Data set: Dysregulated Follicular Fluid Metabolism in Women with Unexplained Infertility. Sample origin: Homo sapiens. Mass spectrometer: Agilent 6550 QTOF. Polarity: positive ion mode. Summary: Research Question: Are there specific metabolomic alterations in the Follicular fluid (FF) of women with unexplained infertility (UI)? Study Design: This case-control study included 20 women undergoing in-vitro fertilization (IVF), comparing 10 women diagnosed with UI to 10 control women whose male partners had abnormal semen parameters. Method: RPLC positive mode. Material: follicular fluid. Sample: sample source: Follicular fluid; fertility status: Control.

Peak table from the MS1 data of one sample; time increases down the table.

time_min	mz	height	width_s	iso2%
18.81	173.9977	4.7e2	26	-
18.81	122.0253	4.6e2	27	-
18.81	236.0650	3.3e2	10	-
18.82	146.0686	8.5e2	9	-
18.82	434.8550	5.9e2	96	-
18.82	155.0690	5.0e2	35	-
18.82	231.0527	4.4e2	9	-
18.82	199.0461	4.2e2	18	-
18.82	145.1000	3.9e2	18	-
18.82	129.1013	3.8e2	14	-
18.82	201.0013	3.5e2	14	-
18.82	194.9697	3.0e2	9	-
18.86	133.9754	5.2e2	19	-
18.86	146.0912	5.2e2	43	-
18.86	164.0494	4.7e2	20	-
18.86	162.9829	3.7e2	21	-
18.86	159.9715	3.5e2	24	-
18.86	360.7011	3.3e2	26	-
18.86	267.0769	3.1e2	21	-
18.89	129.9697	5.2e2	21	-
18.89	155.9730	4.3e2	10	-
18.89	316.9685	4.2e2	32	-
18.89	198.0054	3.8e2	21	-
18.89	167.0324	3.1e2	15	-
18.91	131.1169	4.6e2	30	-
18.91	207.0984	4.2e2	41	-
18.91	138.9627	4.1e2	34	-
18.93	195.1363	6.4e2	27	-
18.93	199.0938	4.7e2	13	-
18.93	168.0500	4.4e2	14	-
18.93	178.0703	4.4e2	27	-
18.93	113.1311	4.1e2	16	-
18.93	191.1055	3.5e2	13	-
18.94	107.0586	8.2e2	9	-
18.94	192.9277	4.3e2	18	-
18.94	310.7577	4.3e2	23	-
18.94	265.0592	3.4e2	18	-
18.94	302.9099	3.2e2	11	-
18.96	163.0723	7.8e2	14	-
18.96	103.0536	5.8e2	38	-
18.96	238.0552	5.5e2	15	-
18.96	102.0543	4.5e2	24	-
18.98	317.0094	4.9e2	52	-
18.98	192.0165	4.2e2	61	-
18.98	258.0430	4.2e2	43	-
18.98	338.3391	4.0e2	35	-
18.99	300.9132	4.9e2	82	-
18.99	253.2136	4.7e2	19	-
18.99	221.0236	3.8e2	15	-
19.01	149.0618	9.7e2	10	-
19.01	125.0591	7.7e2	9	-
19.01	158.0198	5.5e2	34	-
19.04	147.0451	1.3e3	18	-
19.04	199.0944	4.1e2	7	-
19.04	254.8966	3.5e2	18	-
19.04	241.0089	3.2e2	13	-
19.08	125.0693	8.3e2	117	-
19.08	207.0789	7.2e2	94	-
19.08	130.9967	6.8e2	20	-
19.08	163.1114	4.4e2	41	-
19.08	144.9966	4.4e2	15	-
19.08	115.9574	3.4e2	13	-
19.08	118.0643	3.4e2	13	-
19.08	161.0119	2.9e2	12	-
19.09	161.0580	7.1e2	44	-
19.09	137.0411	5.8e2	12	-
19.11	160.0039	5.4e2	87	-
19.11	284.2641	4.3e2	21	-
19.11	129.0678	3.4e2	19	-
19.13	165.0564	6.1e2	8	-
19.13	146.0913	5.5e2	22	-
19.13	352.3371	5.3e2	32	-
19.13	313.2712	4.7e2	142	-
19.13	240.0826	4.7e2	15	-
19.13	168.0507	4.1e2	11	-
19.13	155.1155	3.8e2	38	-
19.13	338.3397	3.8e2	19	-
19.13	263.2352	3.7e2	11	-
19.13	164.9192	3.1e2	11	-
19.13	138.9873	3.1e2	13	-
19.13	128.9616	2.9e2	12	-
19.14	123.0425	8.9e2	29	-
19.14	149.0688	8.6e2	41	-
19.14	148.0405	7.8e2	31	-
19.14	145.0385	5.8e2	22	-
19.14	233.0778	5.1e2	37	-
19.14	141.0901	4.9e2	34	-
19.14	173.0564	4.3e2	11	-
19.14	174.0549	4.3e2	32	-
19.14	250.0852	4.2e2	31	-
19.14	248.8051	3.7e2	24	-
19.16	114.0619	5.8e2	81	-
19.16	175.0164	4.7e2	25	-
19.16	240.0516	4.0e2	22	-
19.16	221.0235	2.7e2	10	-
19.18	206.9853	5.1e2	32	-
19.19	157.0821	9.5e2	81	-
19.19	117.9934	6.0e2	37	-
19.19	265.2508	5.8e2	36	-
19.19	399.3618	3.8e2	30	-
